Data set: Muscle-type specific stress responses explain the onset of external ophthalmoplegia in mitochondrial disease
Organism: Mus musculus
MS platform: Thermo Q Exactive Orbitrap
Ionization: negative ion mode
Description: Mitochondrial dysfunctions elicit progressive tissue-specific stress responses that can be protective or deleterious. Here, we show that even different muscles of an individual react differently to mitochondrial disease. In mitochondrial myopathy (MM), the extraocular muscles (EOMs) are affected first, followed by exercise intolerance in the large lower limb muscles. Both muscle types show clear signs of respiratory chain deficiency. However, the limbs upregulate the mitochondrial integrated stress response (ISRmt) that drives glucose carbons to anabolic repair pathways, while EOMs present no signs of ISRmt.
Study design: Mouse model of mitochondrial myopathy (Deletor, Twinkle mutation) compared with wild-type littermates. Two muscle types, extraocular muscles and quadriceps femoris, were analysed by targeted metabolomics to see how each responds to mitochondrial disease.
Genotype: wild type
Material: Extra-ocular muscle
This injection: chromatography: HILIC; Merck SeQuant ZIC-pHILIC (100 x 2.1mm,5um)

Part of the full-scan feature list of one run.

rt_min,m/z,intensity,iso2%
12.54,102.990,3.4e5,-
12.54,414.863,2.2e5,-
12.56,145.984,1.2e6,-
12.56,506.832,6.8e5,-
12.56,325.904,3.9e5,-
12.56,462.868,3.4e5,-
12.56,230.936,2.7e5,-
12.56,73.030,2.3e5,-
12.58,61.005,4.1e6,-
12.58,124.002,1.3e6,-
12.58,229.935,4.5e5,-
12.58,129.018,3.2e5,-
12.58,228.958,2.3e5,-
12.58,228.938,2.1e5,-
12.60,206.950,3.9e6,-
12.60,334.896,3.9e6,-
12.60,140.978,1.6e6,-
12.60,305.069,1.5e6,-
12.60,611.147,1.3e6,-
12.60,356.904,1.2e6,-
12.60,440.861,9.3e5,-
12.60,633.129,6.0e5,-
12.62,61.006,4.5e6,-
12.62,440.886,7.6e5,-
12.62,655.110,4.6e5,-
12.62,228.937,2.7e5,-
12.64,164.964,1.8e5,-
12.66,268.924,7.8e5,-
12.66,163.964,2.8e5,-
12.70,185.971,2.4e5,-
12.74,241.218,1.8e5,-
12.76,347.886,5.3e5,-
12.76,156.943,5.3e5,-
12.76,254.982,3.9e5,-
12.80,91.649,2.3e5,-
12.82,184.986,7.3e5,-
12.84,117.020,3.3e5,-
12.84,101.989,2.8e5,-
12.84,81.015,2.2e5,-
12.86,122.970,2.4e5,-
12.91,206.968,3.6e5,-
12.91,90.972,2.9e5,-
12.93,240.890,4.0e5,-
12.95,73.030,2.0e5,-
12.99,60.021,2.9e5,-
13.01,122.968,4.8e6,-
13.01,310.878,6.7e5,-
13.01,350.870,2.6e5,-
13.03,288.895,4.6e5,-
13.05,61.012,5.1e5,-
13.05,117.020,2.1e5,-
13.07,206.911,3.8e5,-
13.09,88.988,4.1e5,-
13.11,244.906,1.1e6,-
13.15,56.996,4.4e6,-
13.15,116.960,2.8e6,-
13.15,178.934,5.2e5,-
13.17,158.935,9.3e5,-
13.17,266.913,2.2e5,-
13.17,237.124,1.9e5,-
13.19,118.942,2.2e6,-
13.19,224.906,4.7e5,-
13.19,129.019,3.6e5,-
13.21,204.913,3.1e6,-
13.21,173.009,8.5e5,-
13.21,240.880,4.6e5,-
13.23,174.908,9.2e5,-
13.23,190.882,2.5e5,-
13.23,91.649,1.6e5,-
13.25,139.976,3.8e6,-
13.25,134.916,1.3e6,-
13.25,174.918,7.0e5,-
13.25,166.054,3.4e5,-
13.25,85.030,3.0e5,-
13.25,59.985,2.4e5,-
13.27,115.040,4.0e5,-
13.29,213.078,2.7e5,-
13.29,74.025,2.3e5,-
13.31,103.015,1.9e5,-
13.33,191.020,1.9e6,-
13.33,206.911,4.1e5,-
13.33,326.852,3.6e5,-
13.33,156.013,3.4e5,-
13.33,156.952,2.9e5,-
13.33,404.826,2.9e5,-
13.35,200.942,8.7e5,-
13.35,59.997,2.9e5,-
13.37,230.530,5.0e5,-
13.39,260.880,9.2e5,-
13.41,182.931,3.9e6,-
13.41,138.942,3.0e6,-
13.41,304.870,6.8e5,-
13.41,256.864,4.3e5,-
13.41,184.930,3.8e5,-
13.41,140.940,3.4e5,-
13.43,59.985,2.8e5,-
13.45,282.888,6.8e5,-
13.45,62.013,2.4e5,-
13.45,161.953,1.8e5,-
13.47,161.958,4.5e5,-
13.47,342.826,3.5e5,-
13.49,135.066,1.0e6,-
13.49,139.978,2.4e5,-
13.55,84.009,1.1e6,-
13.55,117.020,2.3e5,-
13.56,134.926,8.0e5,-
13.56,256.864,3.0e5,-
13.58,74.025,2.8e5,-
13.60,222.885,9.9e5,-
13.60,183.965,5.9e5,-
13.60,382.844,4.2e5,-
13.62,154.916,2.8e6,-
13.64,320.844,1.5e6,-
13.64,322.842,3.4e5,-
13.64,156.940,3.2e5,-
13.64,236.855,3.1e5,-
13.64,179.056,2.4e5,-
13.66,220.887,5.0e6,-
13.66,72.970,3.0e6,-
13.66,141.974,9.1e5,-
13.66,119.002,6.3e5,-
13.66,358.800,4.9e5,-
13.68,60.981,4.4e6,-
13.68,200.904,1.3e6,-
13.68,177.932,7.0e5,-
13.70,336.818,2.1e6,-
13.70,420.800,5.0e5,-
13.70,237.865,4.0e5,-
13.70,438.772,3.1e5,-
13.70,71.014,2.0e5,-
13.70,72.009,1.9e5,-
13.72,260.906,1.3e6,-
13.72,276.854,9.7e5,-
13.72,162.948,9.2e5,-
13.72,398.818,6.6e5,-
13.72,196.926,4.6e5,-
13.72,133.014,2.3e5,-
13.72,91.649,1.4e5,-
13.74,272.838,5.6e5,-
13.74,242.895,3.3e5,-
13.74,74.994,2.2e5,-
13.76,216.916,8.9e5,-
13.76,190.892,7.5e5,-
13.76,254.872,6.3e5,-
13.76,262.904,2.7e5,-
13.76,117.020,2.0e5,-
13.78,118.958,1.1e6,-
13.78,156.914,5.4e5,-
13.78,300.860,4.0e5,-
13.80,238.859,1.9e6,-
13.80,298.862,1.4e6,-
13.80,436.774,8.0e5,-
13.80,338.816,7.7e5,-
13.80,292.828,7.2e5,-
13.80,97.984,6.7e5,-
13.80,374.774,4.2e5,-
13.80,278.852,3.1e5,-
13.82,87.045,3.2e5,-
13.82,117.963,2.3e5,-
13.84,60.988,1.5e6,-
13.86,304.870,2.4e5,-
13.88,60.981,3.5e6,-
13.88,134.926,6.9e5,-
13.88,102.056,3.4e5,-
13.90,74.968,3.0e5,-
14.00,60.981,1.1e6,-
14.00,61.012,4.1e5,-
14.00,116.958,2.9e5,-
14.02,172.917,3.6e5,-
14.04,60.021,2.8e5,-
14.08,60.988,1.4e6,-
14.13,74.025,2.2e5,-
14.15,61.006,4.4e6,-
14.17,88.041,7.4e5,-
14.19,60.942,5.9e5,-
14.23,227.202,4.1e5,-
14.25,237.124,2.5e5,-
14.31,213.078,2.7e5,-
14.31,71.014,2.4e5,-
14.33,59.985,2.8e5,-
14.33,156.940,2.5e5,-
14.35,91.649,1.7e5,-
14.41,60.981,4.9e6,-
14.43,60.995,4.2e6,-
14.43,60.996,1.4e6,-
14.45,199.170,2.0e5,-
14.47,129.092,1.8e5,-
14.49,59.985,2.2e5,-
14.55,133.014,1.8e5,-
14.57,88.041,7.2e5,-
14.65,87.045,2.8e5,-
14.67,60.998,1.2e6,-
14.67,114.056,2.2e5,-
14.71,117.020,2.4e5,-
14.75,116.960,2.6e6,-
14.77,75.009,3.1e5,-
14.77,141.974,2.4e5,-
14.79,102.057,2.9e5,-
14.81,59.985,3.1e5,-
14.89,60.988,1.5e6,-
